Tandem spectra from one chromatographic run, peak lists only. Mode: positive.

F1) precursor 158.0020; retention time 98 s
mass:
55.9344 78.9966 97.0071 106.9913 125.0018 128.9500 135.9447 146.9605 153.9550
Int.:
8 8 21 41 100 10 5 9 5

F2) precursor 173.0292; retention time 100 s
mass:
90.9027 99.0026 122.0185 131.9291 132.0027 149.9396 149.9602 150.0133 167.9500
Int.:
20 6 40 24 9 93 5 100 15

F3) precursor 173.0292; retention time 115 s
mass:
90.9027 99.0026 108.9130 122.0185 131.9291 132.0028 149.9395 150.0133 167.9500
Int.:
20 6 4 44 24 10 99 100 14

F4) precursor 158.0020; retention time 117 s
mass:
55.9344 78.9966 97.0070 106.9913 125.0018 128.9500 135.9447 146.9604 153.9550
Int.:
8 7 21 41 100 10 5 8 4

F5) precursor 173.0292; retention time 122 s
mass:
90.9027 99.0026 122.0185 131.9291 132.0028 149.9396 150.0133 167.9500
Int.:
20 6 43 25 10 92 100 15

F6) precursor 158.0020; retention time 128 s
mass:
55.9344 78.9965 97.0070 106.9913 125.0018 128.9499 146.9604
Int.:
6 7 21 39 100 8 7

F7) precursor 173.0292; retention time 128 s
mass:
90.9027 99.0026 122.0185 127.0747 131.9290 132.0028 149.9395 150.0132 167.9499
Int.:
20 6 43 4 25 12 94 100 14

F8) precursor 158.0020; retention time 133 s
mass:
55.9344 78.9966 97.0070 106.9913 125.0018 128.9500 146.9604
Int.:
6 7 21 42 100 8 6

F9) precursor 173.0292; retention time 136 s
mass:
90.9027 99.0026 122.0185 131.9291 132.0028 149.9396 150.0133 167.9499
Int.:
20 6 40 23 9 84 100 14

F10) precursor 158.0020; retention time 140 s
mass:
55.9344 78.9966 97.0070 106.9913 125.0018 128.9500 146.9604
Int.:
7 8 21 41 100 8 7

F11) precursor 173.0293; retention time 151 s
mass:
90.9027 99.0026 122.0186 131.9292 132.0029 149.9396 150.0134 167.9500
Int.:
18 6 40 20 9 81 100 12

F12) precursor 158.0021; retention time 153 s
mass:
55.9344 78.9966 97.0071 106.9913 125.0019 128.9500 146.9605
Int.:
7 8 21 40 100 7 6

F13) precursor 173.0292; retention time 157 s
mass:
90.9027 99.0027 122.0185 127.0746 131.9291 132.0028 149.9396 150.0133 167.9500 173.0292
Int.:
18 8 44 4 22 9 82 100 13 4

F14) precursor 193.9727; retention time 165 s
mass:
58.0651 135.0433 141.9696 170.9718 176.1057
Int.:
29 100 9 14 10

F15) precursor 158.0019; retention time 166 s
mass:
55.9344 78.9966 97.0070 106.9913 125.0018 128.9500 146.9604
Int.:
7 7 20 41 100 8 6

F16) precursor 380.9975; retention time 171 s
mass:
213.9833 231.9937 248.0149 250.0039 266.0253 293.9665 311.9765 329.9870 339.9715 347.9973 357.9817
Int.:
7 21 8 7 5 5 43 100 8 6 26

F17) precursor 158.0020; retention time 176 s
mass:
55.9344 78.9966 97.0070 106.9913 125.0018 128.9500 146.9604
Int.:
6 7 20 38 100 7 6

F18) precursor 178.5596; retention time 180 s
mass:
56.9648 58.0651 74.9749 92.9854 110.9958 116.0272 118.0280 119.0485 126.0254 127.0333 135.0307 144.0360 153.0412 156.0453
Int.:
17 9 11 21 8 4 7 20 7 11 50 100 12 8

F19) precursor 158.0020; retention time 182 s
mass:
55.9344 78.9966 95.0850 97.0071 106.9914 125.0019 128.9500 146.9605
Int.:
6 9 5 22 43 100 8 6

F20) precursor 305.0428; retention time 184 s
mass:
105.0330 192.0321 210.0425 218.0111 228.0530 236.0216 254.0321 259.0385 272.0427
Int.:
5 20 49 4 11 55 100 5 5

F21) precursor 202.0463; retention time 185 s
mass:
63.9769 69.0531 74.0535 190.9720 202.0462
Int.:
3 3 2 3 100

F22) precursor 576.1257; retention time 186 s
mass:
192.0322 210.0426 218.0111 228.0529 236.0216 254.0322 327.0999 353.0791 397.0685 415.0788
Int.:
44 40 14 4 71 59 29 9 100 33

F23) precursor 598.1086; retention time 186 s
mass:
258.0036 276.0142 393.0712 419.0503 437.0503 455.0593
Int.:
48 25 10 100 19 8

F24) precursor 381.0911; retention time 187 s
mass:
105.0329 118.0644 194.0649 293.1122 311.1222 329.1328 337.1009 381.0909
Int.:
19 86 7 6 100 59 4 10

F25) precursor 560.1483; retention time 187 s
mass:
105.0327 118.0644 293.1100 311.1221 329.1327 337.1014 355.1117 381.0906 399.1024
Int.:
7 43 6 100 62 5 8 56 12

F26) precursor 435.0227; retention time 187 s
mass:
229.9860 231.9653 247.9970 273.9758 347.0429 391.0329 409.0424 435.0230
Int.:
22 4 20 93 24 100 7 71

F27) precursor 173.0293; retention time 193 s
mass:
90.9027 99.0027 122.0185 131.9291 132.0029 149.9395 150.0134 167.9499
Int.:
16 7 43 19 11 74 100 11

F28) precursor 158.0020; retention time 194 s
mass:
55.9344 78.9966 95.0849 97.0070 106.9913 125.0018 128.9499 146.9605
Int.:
6 7 5 21 38 100 7 6

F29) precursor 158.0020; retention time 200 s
mass:
55.9344 78.9966 95.0850 97.0071 106.9913 125.0018 128.9500 146.9605
Int.:
5 7 4 21 39 100 6 5

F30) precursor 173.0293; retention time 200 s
mass:
90.9027 99.0027 122.0185 131.9291 132.0029 149.9396 150.0133 167.9500 173.0293
Int.:
16 7 44 20 9 70 100 10 4

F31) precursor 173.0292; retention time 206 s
mass:
90.9027 99.0026 122.0185 131.9290 132.0028 149.9395 150.0133 167.9499 173.0290
Int.:
15 6 42 18 9 71 100 10 4

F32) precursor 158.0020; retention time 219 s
mass:
55.9344 78.9966 97.0071 106.9913 125.0018 128.9500 146.9605
Int.:
5 9 21 44 100 7 5

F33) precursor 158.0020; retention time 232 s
mass:
55.9344 78.9966 97.0071 106.9913 125.0018 128.9500 146.9605 148.0177
Int.:
5 7 21 38 100 6 5 5

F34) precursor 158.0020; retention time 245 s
mass:
55.9344 78.9966 97.0071 106.9913 125.0018 128.9500 146.9605 148.0176
Int.:
4 7 22 35 100 5 5 5

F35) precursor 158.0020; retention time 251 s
mass:
55.9344 78.9966 97.0070 106.9913 125.0018 128.9500 146.9604 148.0176
Int.:
4 7 21 36 100 5 5 5

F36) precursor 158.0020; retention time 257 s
mass:
55.9344 78.9966 97.0070 106.9913 125.0018 128.9500 146.9604 148.0176
Int.:
4 6 21 33 100 4 4 6

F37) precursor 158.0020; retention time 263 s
mass:
78.9966 97.0071 106.9913 125.0018 128.9500 146.9604 148.0176
Int.:
6 21 34 100 4 4 6

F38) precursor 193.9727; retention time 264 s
mass:
58.0651 105.0329 135.0433 141.9694 170.9721 176.0693 176.1058 176.1421
Int.:
30 31 100 8 11 5 7 4

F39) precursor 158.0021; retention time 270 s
mass:
55.9344 78.9966 97.0071 106.9913 125.0018 128.9500 148.0176
Int.:
4 6 22 35 100 4 5

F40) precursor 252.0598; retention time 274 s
mass:
56.9648 70.9801 84.9592 91.0538 182.0194 187.0335 193.0847 196.0349 199.0334 201.0491 210.0494 217.0439 222.0490 229.0441 234.1472 242.0402 247.0537 252.0601
Int.:
8 6 9 7 5 13 9 6 100 31 6 100 10 7 7 7 5 5

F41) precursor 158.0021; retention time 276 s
mass:
55.9344 78.9966 97.0071 106.9913 125.0019 128.9500 146.9605 148.0177
Int.:
5 7 22 35 100 5 4 6

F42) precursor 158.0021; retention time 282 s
mass:
78.9966 97.0070 106.9913 125.0018 146.9605 148.0177
Int.:
6 22 33 100 4 6

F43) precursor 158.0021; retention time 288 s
mass:
78.9966 97.0071 106.9913 125.0019 148.0177
Int.:
6 23 34 100 6

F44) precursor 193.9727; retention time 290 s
mass:
58.0651 105.0329 135.0433 141.9697 149.0589 170.9720 176.0693 176.1056
Int.:
32 10 100 7 4 12 4 8

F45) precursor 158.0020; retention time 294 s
mass:
78.9965 97.0070 106.9913 125.0018 148.0176
Int.:
6 22 33 100 6

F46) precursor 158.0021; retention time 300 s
mass:
78.9966 97.0071 106.9913 125.0019 148.0176
Int.:
6 23 35 100 6

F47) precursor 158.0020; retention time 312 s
mass:
78.9966 97.0070 106.9913 125.0018 148.0176
Int.:
6 22 33 100 7

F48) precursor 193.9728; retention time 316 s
mass:
58.0651 59.0491 105.0330 135.0432 141.9694 149.0588 170.9718 176.1056 176.1421
Int.:
34 4 6 100 7 4 11 7 5

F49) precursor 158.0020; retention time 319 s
mass:
78.9966 97.0070 106.9913 125.0018 148.0176
Int.:
6 23 34 100 7

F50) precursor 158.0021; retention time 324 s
mass:
78.9966 97.0071 106.9913 125.0018 148.0176
Int.:
6 23 32 100 8

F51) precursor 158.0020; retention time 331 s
mass:
78.9966 97.0071 106.9913 125.0018 148.0176
Int.:
5 22 32 100 7

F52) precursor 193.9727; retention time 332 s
mass:
58.0651 105.0328 135.0432 141.9695 149.0590 170.9721 176.1055
Int.:
31 5 100 7 5 10 6

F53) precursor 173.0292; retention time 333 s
mass:
90.9027 99.0026 109.1005 122.0185 131.9290 132.0028 149.9395 150.0133 167.9500 173.0293
Int.:
11 6 5 44 12 10 48 100 8 7

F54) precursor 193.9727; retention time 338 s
mass:
58.0651 105.0330 135.0433 141.9694 149.0589 170.9721 176.1052
Int.:
33 5 100 6 4 12 7

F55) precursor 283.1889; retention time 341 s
mass:
81.0694 89.0591 93.0693 95.0850 107.0848 109.1007 111.0797 121.1003 123.0796 133.0853 147.1159 201.1626 218.9467 236.9570 247.1305 247.1678 265.1792 283.1861
Int.:
41 76 34 70 30 100 64 33 50 32 38 41 30 34 30 99 66 81

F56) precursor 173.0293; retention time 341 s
mass:
90.9027 99.0027 122.0185 131.9291 132.0028 149.9395 150.0133 167.9499 173.0293
Int.:
11 6 41 14 9 48 100 7 7

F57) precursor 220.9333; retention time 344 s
mass:
90.9761 174.9841 198.0002
Int.:
100 11 8

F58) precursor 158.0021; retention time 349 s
mass:
78.9965 97.0070 106.9913 125.0018 148.0175
Int.:
7 22 34 100 7

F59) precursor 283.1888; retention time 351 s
mass:
81.0694 83.0851 89.0592 93.0693 95.0850 107.0850 109.0642 109.1006 111.0798 147.1160 175.1107 201.1627 218.9466 229.1573 236.9565 247.1678 265.1780 283.1859
Int.:
44 36 64 34 41 46 34 63 45 48 45 33 33 42 36 100 92 68

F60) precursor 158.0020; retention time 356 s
mass:
78.9966 97.0071 106.9913 125.0018 148.0176
Int.:
6 22 31 100 9

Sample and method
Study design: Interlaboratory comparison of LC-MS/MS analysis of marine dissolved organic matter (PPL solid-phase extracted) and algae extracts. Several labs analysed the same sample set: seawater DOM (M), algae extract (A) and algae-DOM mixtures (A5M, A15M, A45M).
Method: laboratory 30
Run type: pooled QC
Dataset: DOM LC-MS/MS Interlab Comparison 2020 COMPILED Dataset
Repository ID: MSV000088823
